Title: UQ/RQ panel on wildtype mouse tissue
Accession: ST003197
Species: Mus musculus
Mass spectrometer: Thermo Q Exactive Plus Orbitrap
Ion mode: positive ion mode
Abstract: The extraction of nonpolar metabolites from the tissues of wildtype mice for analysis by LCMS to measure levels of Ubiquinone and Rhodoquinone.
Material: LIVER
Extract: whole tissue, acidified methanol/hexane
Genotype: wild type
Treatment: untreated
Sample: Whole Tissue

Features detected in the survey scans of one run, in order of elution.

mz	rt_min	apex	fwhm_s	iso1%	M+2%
864.661	9.59	1.6e4	1	-	-
799.574	9.59	2.9e4	6	-	-
855.639	9.59	2.8e4	7	-	-
858.662	9.59	2.0e4	1	-	-
767.532	9.59	1.6e4	6	-	-
965.704	9.59	1.6e4	1	-	-
653.467	9.59	1.5e4	6	-	-
952.723	9.59	1.5e4	2	-	-
600.470	9.60	1.8e4	14	-	-
842.701	9.60	1.8e4	6	-	-
780.552	9.60	1.7e4	2	-	-
793.572	9.60	1.9e4	4	-	-
835.593	9.60	1.8e4	3	69	-
847.636	9.60	1.6e4	7	65	-
965.723	9.60	1.6e4	2	-	-
659.516	9.61	1.5e4	3	-	-
926.692	9.61	2.5e4	1	-	-
839.654	9.61	2.4e4	2	-	-
856.656	9.61	1.8e4	5	-	-
842.686	9.61	1.7e4	1	-	-
828.566	9.61	1.6e4	4	-	-
953.720	9.61	1.9e4	3	-	-
614.490	9.61	1.5e4	5	-	-
737.543	9.62	2.1e4	4	-	-
716.553	9.62	1.6e4	10	-	-
675.502	9.62	1.7e4	2	-	-
888.743	9.62	1.7e4	2	-	-
783.583	9.62	1.9e4	2	-	-
800.578	9.62	1.6e4	1	-	-
927.704	9.62	3.0e4	2	-	-
669.421	9.62	2.9e4	11	-	-
785.570	9.62	2.7e4	6	-	-
673.489	9.62	2.7e4	9	-	-
811.572	9.62	2.5e4	7	-	-
947.689	9.62	2.4e4	5	-	-
837.599	9.62	2.2e4	2	-	-
645.445	9.62	2.0e4	1	-	-
630.622	9.62	2.0e4	10	-	-
880.626	9.62	2.0e4	2	-	-
641.357	9.62	2.0e4	4	-	-
827.592	9.62	1.9e4	3	-	-
632.644	9.62	1.9e4	7	-	-
950.686	9.62	1.6e4	4	-	-
925.697	9.63	3.8e4	3	-	-
819.597	9.63	1.8e4	9	-	-
791.549	9.63	1.6e4	2	-	-
941.719	9.63	3.8e4	10	-	-
839.671	9.63	2.7e4	3	67	-
801.596	9.63	2.5e4	6	-	-
787.597	9.63	2.4e4	6	-	-
649.449	9.63	2.3e4	3	-	-
657.511	9.63	2.3e4	11	-	-
795.593	9.63	1.6e4	3	-	-
810.547	9.63	1.5e4	2	-	-
631.478	9.63	2.0e4	7	-	-
843.694	9.63	1.6e4	3	63	-
840.676	9.64	2.1e4	3	-	-
837.611	9.64	1.8e4	2	-	-
930.678	9.64	1.8e4	4	-	-
809.579	9.64	1.7e4	4	-	-
797.567	9.64	1.6e4	1	-	-
776.574	9.64	1.5e4	1	67	-
952.724	9.64	1.7e4	4	-	-
861.642	9.64	1.6e4	1	-	-
899.747	9.64	2.6e4	2	-	-
638.605	9.64	1.8e4	9	46	-
644.504	9.65	2.7e4	22	-	-
619.438	9.65	2.0e4	11	-	-
843.715	9.65	1.8e4	2	-	-
841.694	9.65	3.8e4	65	-	-
916.691	9.65	3.5e4	4	-	-
863.658	9.65	3.2e4	9	-	-
621.442	9.65	2.6e4	3	-	-
942.715	9.65	2.1e4	10	-	-
688.530	9.65	1.9e4	12	-	-
880.655	9.65	1.8e4	2	-	-
645.449	9.65	1.7e4	1	-	-
879.626	9.65	3.4e4	5	-	-
696.656	9.65	2.1e4	7	-	-
901.677	9.65	2.0e4	2	-	-
677.482	9.65	1.8e4	4	-	-
928.726	9.65	1.8e4	2	-	-
605.416	9.66	1.8e4	5	-	-
827.605	9.66	1.8e4	5	-	-
655.496	9.66	1.6e4	2	-	-
788.611	9.66	1.5e4	3	-	-
813.603	9.66	2.4e4	3	-	-
951.694	9.66	2.3e4	2	-	-
853.611	9.66	2.0e4	2	-	-
675.501	9.66	1.6e4	2	-	-
902.702	9.66	1.5e4	2	-	-
811.581	9.66	2.9e4	2	-	-
782.576	9.66	1.6e4	2	-	-
967.713	9.66	1.5e4	9	-	-
677.475	9.67	1.8e4	2	-	-
859.683	9.67	1.8e4	5	-	-
839.659	9.67	2.3e4	1	-	-
837.598	9.67	1.9e4	3	-	-
835.595	9.67	1.9e4	3	-	-
645.444	9.67	1.5e4	1	-	-
797.565	9.67	1.6e4	1	-	-
614.486	9.67	1.5e4	5	-	-
945.728	9.68	2.5e4	2	-	-
768.545	9.68	2.1e4	4	-	-
828.539	9.68	1.9e4	2	-	-
787.609	9.68	1.9e4	2	-	-
842.697	9.68	1.7e4	1	-	-
731.556	9.68	1.5e4	1	-	-
903.665	9.68	1.9e4	2	-	-
925.690	9.69	3.5e4	2	-	-
839.671	9.69	2.3e4	2	72	-
621.444	9.69	2.1e4	1	-	-
864.653	9.69	1.6e4	2	-	-
879.744	9.69	1.6e4	1	-	-
724.523	9.69	1.8e4	3	-	-
689.518	9.70	1.6e4	1	-	-
653.457	9.70	2.9e4	2	-	-
672.526	9.70	2.0e4	1	-	-
844.521	9.70	1.6e4	1	-	-
658.508	9.70	1.6e4	3	-	-
837.616	9.70	1.5e4	2	-	-
759.571	9.70	2.4e4	3	-	-
608.387	9.70	2.1e4	1	-	-
854.582	9.70	1.6e4	1	-	-
804.566	9.70	4.1e4	1	63	-
652.453	9.70	4.1e4	2	-	-
815.525	9.70	3.9e4	2	-	-
650.435	9.70	3.2e4	2	-	-
638.650	9.70	2.6e4	1	44	-
651.442	9.70	2.5e4	2	-	-
647.488	9.70	2.1e4	1	-	-
888.760	9.70	2.1e4	2	-	-
611.629	9.70	2.0e4	2	-	-
676.449	9.70	2.0e4	2	-	-
831.407	9.71	4.2e4	1	-	-
728.562	9.71	3.3e4	1	-	-
732.550	9.71	2.8e4	2	65	-
927.721	9.71	2.2e4	1	-	-
924.742	9.71	2.2e4	2	-	-
834.599	9.71	2.2e4	2	-	-
771.432	9.71	2.0e4	2	-	-
688.504	9.71	1.8e4	1	-	-
852.968	9.71	1.7e4	1	-	-
809.425	9.71	3.3e4	1	-	-
831.581	9.71	2.5e4	1	-	-
947.496	9.71	2.3e4	2	-	-
603.307	9.71	2.1e4	3	-	-
811.609	9.71	1.9e4	2	-	-
983.383	9.71	1.9e4	1	-	-
902.446	9.71	1.8e4	1	-	-
845.435	9.71	3.0e4	2	-	-
973.385	9.71	2.5e4	1	-	-
606.790	9.71	2.5e4	1	-	-
872.473	9.71	2.0e4	1	-	-
837.462	9.71	1.8e4	1	-	-
628.001	9.71	1.6e4	1	-	-
621.742	9.71	2.2e4	1	-	-
899.741	9.71	2.2e4	1	-	-
647.688	9.71	2.1e4	1	-	-
931.693	9.71	2.0e4	1	-	-
717.536	9.71	1.7e4	1	-	-
925.724	9.71	1.6e4	1	-	-
635.766	9.71	1.6e4	2	-	-
614.134	9.71	1.6e4	1	-	-
622.746	9.72	3.0e4	1	-	-
945.371	9.72	2.9e4	2	-	-
808.441	9.72	3.5e4	2	-	-
708.497	9.72	2.6e4	3	-	-
648.675	9.72	2.3e4	1	-	-
658.695	9.72	2.2e4	1	-	-
871.726	9.72	2.2e4	2	-	-
819.587	9.72	2.1e4	3	-	-
707.365	9.72	2.0e4	4	-	-
676.685	9.72	2.0e4	1	-	-
657.985	9.72	2.0e4	2	47	-
689.721	9.72	1.9e4	1	-	-
736.502	9.72	1.5e4	3	-	-
680.685	9.72	1.5e4	2	-	-
614.618	9.72	3.2e4	1	-	-
633.767	9.72	2.4e4	2	-	-
957.389	9.72	2.3e4	1	-	-
818.579	9.72	2.1e4	2	-	-
630.779	9.72	1.9e4	1	-	-
806.983	9.72	1.7e4	1	-	-
631.777	9.72	3.6e4	2	-	-
663.336	9.72	3.3e4	6	-	-
920.358	9.72	2.7e4	1	-	-
755.567	9.72	2.6e4	6	-	-
898.748	9.72	2.5e4	2	-	-
922.741	9.72	2.5e4	1	-	-
877.477	9.72	2.0e4	2	-	-
654.766	9.72	1.6e4	1	-	-
610.742	9.73	4.0e4	3	-	-
974.394	9.73	3.8e4	2	64	-
619.311	9.73	3.0e4	3	-	-
896.921	9.73	2.6e4	2	-	-
781.993	9.73	2.1e4	3	-	-
685.420	9.73	2.0e4	2	-	-
867.966	9.73	2.0e4	1	-	-
878.468	9.73	2.0e4	1	-	-
834.587	9.73	1.9e4	2	-	-
619.144	9.73	1.7e4	1	-	-
629.126	9.73	1.7e4	2	-	-
808.919	9.73	3.9e4	2	-	-
956.377	9.73	2.7e4	2	-	-
908.491	9.73	2.5e4	2	-	-
701.418	9.73	2.5e4	1	-	-
609.133	9.73	2.2e4	3	-	-
834.964	9.73	2.1e4	1	-	-
939.417	9.73	3.6e4	1	65	-
797.439	9.73	3.3e4	2	-	-
731.554	9.73	2.2e4	3	-	-
782.998	9.73	2.1e4	5	-	-
632.138	9.73	1.7e4	2	-	-
809.446	9.73	3.6e4	2	-	-
938.409	9.73	2.5e4	1	-	-
976.369	9.73	2.1e4	1	-	-
608.639	9.73	1.7e4	2	-	-
618.150	9.73	1.5e4	1	-	-
842.435	9.74	3.5e4	3	-	-
896.402	9.74	3.2e4	1	-	-
973.374	9.74	3.1e4	2	-	-
751.518	9.74	3.1e4	6	-	-
877.957	9.74	2.7e4	1	-	-
611.246	9.74	2.6e4	3	-	-
632.640	9.74	2.5e4	4	-	-
618.642	9.74	2.1e4	1	59	-
898.943	9.74	2.0e4	2	-	-
609.641	9.74	2.0e4	2	-	-
669.417	9.74	1.9e4	7	-	-
613.132	9.74	1.9e4	1	-	-
622.637	9.74	1.7e4	1	-	-
634.132	9.74	1.5e4	2	-	-
728.557	9.74	4.1e4	8	-	-
942.388	9.74	3.8e4	3	-	-
906.431	9.74	3.8e4	2	-	-
957.349	9.74	3.7e4	1	-	-
966.374	9.74	3.6e4	1	-	-
950.322	9.74	3.2e4	3	-	-
987.361	9.74	3.2e4	2	74	-
895.921	9.74	3.2e4	2	76	-
959.363	9.74	3.2e4	3	-	-
943.378	9.74	3.1e4	3	-	-
964.358	9.74	3.0e4	1	-	-
956.361	9.74	3.0e4	1	-	-
929.411	9.74	3.0e4	2	84	-
897.743	9.74	2.9e4	2	-	-
948.383	9.74	2.9e4	3	-	-
872.956	9.74	2.8e4	3	-	-
996.374	9.74	2.8e4	1	-	-
883.951	9.74	2.7e4	3	68	-
921.934	9.74	2.7e4	1	-	-
800.997	9.74	2.5e4	5	-	-
848.956	9.74	2.5e4	1	-	-
984.390	9.74	2.5e4	1	-	-
798.945	9.74	2.4e4	1	-	-
899.934	9.74	2.4e4	2	-	-
613.144	9.74	2.2e4	1	-	-
908.930	9.74	2.2e4	1	-	-
905.936	9.74	2.0e4	1	-	-
990.385	9.74	2.0e4	2	-	-
928.923	9.74	1.9e4	2	-	-
810.597	9.74	1.9e4	3	-	-
767.978	9.74	1.9e4	4	-	-
698.436	9.74	1.7e4	3	-	-
905.459	9.74	4.2e4	3	-	-
864.972	9.74	3.8e4	3	-	-
890.424	9.74	3.6e4	2	-	-
856.959	9.74	3.5e4	3	-	-
803.957	9.74	3.3e4	3	-	-
800.476	9.74	3.1e4	4	-	-
845.451	9.74	3.1e4	3	-	-
887.940	9.74	3.1e4	2	118	-
899.946	9.74	3.0e4	2	-	-
933.441	9.74	2.9e4	1	-	-
959.346	9.74	2.9e4	1	-	-
912.450	9.74	2.8e4	2	-	-
900.937	9.74	2.8e4	3	-	-
858.954	9.74	2.8e4	5	-	-
909.929	9.74	2.7e4	2	-	-
983.382	9.74	2.5e4	2	-	-
837.463	9.74	2.4e4	1	-	-
893.938	9.74	2.4e4	1	118	-
827.943	9.74	2.0e4	1	-	-
868.697	9.74	1.8e4	1	-	-
806.990	9.74	3.4e4	1	-	-
759.570	9.74	3.3e4	6	-	-
732.539	9.74	3.1e4	3	-	-
801.999	9.74	3.1e4	4	-	-
844.967	9.74	2.8e4	2	-	-
866.964	9.74	2.6e4	3	-	-
892.953	9.74	2.2e4	1	156	-
846.959	9.74	2.1e4	2	-	-
734.550	9.74	2.1e4	2	-	-
828.957	9.74	2.0e4	2	-	-
602.796	9.74	1.9e4	1	-	-
871.439	9.75	4.1e4	2	85	-
848.948	9.75	3.7e4	3	-	-
861.952	9.75	3.7e4	1	74	-
885.936	9.75	2.6e4	2	-	-
729.564	9.75	2.5e4	7	-	-
897.940	9.75	2.5e4	2	-	-
760.586	9.75	2.4e4	4	-	-
802.986	9.75	2.4e4	4	-	-
797.596	9.75	2.4e4	1	-	-
831.962	9.75	2.2e4	4	-	-
901.464	9.75	4.3e4	3	-	-
828.566	9.75	4.2e4	3	-	-
780.977	9.75	3.8e4	5	-	-
813.478	9.75	3.6e4	2	-	-
833.947	9.75	3.3e4	2	137	-
919.922	9.75	2.5e4	2	-	-
826.949	9.75	2.4e4	2	-	-
879.949	9.75	2.3e4	3	-	-
913.930	9.75	2.0e4	1	-	-
920.357	9.75	4.1e4	2	-	-
806.985	9.75	3.9e4	3	-	-
824.953	9.75	3.6e4	4	-	-
915.438	9.75	3.6e4	1	-	-
770.990	9.75	3.6e4	2	-	-
748.525	9.75	3.4e4	4	-	-
979.385	9.75	3.3e4	2	-	-
786.005	9.75	3.0e4	4	-	-
949.323	9.75	2.5e4	2	-	-
894.925	9.75	2.3e4	2	-	-
869.703	9.75	2.1e4	1	-	-
870.449	9.75	4.2e4	9	52	-
892.453	9.75	3.6e4	2	-	-
941.378	9.75	3.6e4	1	-	-
847.958	9.75	2.8e4	4	-	-
777.015	9.75	2.7e4	4	-	-
966.385	9.75	2.5e4	2	-	-
641.363	9.75	2.5e4	7	-	-
810.960	9.75	2.5e4	1	-	-
849.949	9.76	3.9e4	3	86	-
843.956	9.76	3.7e4	3	-	-
886.935	9.76	2.5e4	4	-	-
859.956	9.76	2.4e4	2	-	-
866.951	9.76	2.3e4	1	-	-
867.961	9.76	2.2e4	2	-	-
842.946	9.76	4.1e4	4	-	-
719.538	9.76	3.9e4	7	-	-
880.464	9.76	3.3e4	2	-	-
879.428	9.76	3.3e4	1	-	-
896.451	9.76	3.1e4	2	-	-
887.416	9.76	2.9e4	1	-	-
817.457	9.76	2.8e4	4	-	-
773.508	9.76	2.3e4	2	55	-
825.958	9.76	2.2e4	2	-	-
927.919	9.76	1.7e4	1	-	-
702.407	9.76	1.6e4	3	-	-
603.804	9.76	1.6e4	2	-	-
830.420	9.76	4.1e4	3	-	-
830.952	9.76	3.6e4	2	-	-
834.586	9.76	3.3e4	9	-	-
732.551	9.76	3.0e4	5	-	-
876.441	9.76	2.8e4	2	-	-
902.403	9.76	2.6e4	2	-	-
701.418	9.76	2.6e4	1	-	-
939.439	9.76	2.4e4	2	-	-
743.446	9.76	2.3e4	3	-	-
787.003	9.76	2.2e4	2	-	-
803.977	9.76	2.1e4	1	-	-
765.064	9.76	2.0e4	8	-	-
743.544	9.76	2.0e4	10	-	-
801.492	9.76	3.4e4	2	-	-
726.513	9.76	3.0e4	4	-	-
932.432	9.76	2.9e4	2	-	-
796.450	9.76	2.6e4	1	-	-
868.964	9.76	2.6e4	3	-	-
869.952	9.76	2.4e4	3	-	-
907.444	9.76	2.4e4	1	-	-
703.537	9.76	1.9e4	4	-	-
811.463	9.77	3.8e4	1	-	-
945.474	9.77	2.4e4	2	-	-
914.436	9.77	2.3e4	4	-	-
810.971	9.77	2.0e4	2	-	-
781.990	9.77	2.0e4	2	-	-
688.497	9.77	1.7e4	3	-	-
878.947	9.77	3.6e4	2	-	-
765.149	9.77	3.2e4	4	40	-
789.006	9.77	3.1e4	4	-	-
875.456	9.77	3.0e4	1	-	-
800.492	9.77	2.9e4	2	-	-
798.487	9.77	2.4e4	1	-	-
778.991	9.77	1.7e4	2	-	-
798.001	9.77	3.1e4	3	-	-
702.535	9.77	2.6e4	8	-	-
790.987	9.77	2.2e4	3	-	-
928.431	9.77	1.9e4	1	-	-
852.439	9.77	4.1e4	1	-	-
764.978	9.77	3.2e4	10	-	-
909.528	9.77	3.2e4	3	-	-
898.468	9.77	3.0e4	2	-	-
829.549	9.77	2.5e4	5	-	-
771.988	9.77	2.5e4	3	-	-
815.520	9.77	2.3e4	1	-	-
938.410	9.77	1.8e4	1	-	-
846.953	9.77	1.7e4	1	-	-
625.399	9.77	1.5e4	2	-	-
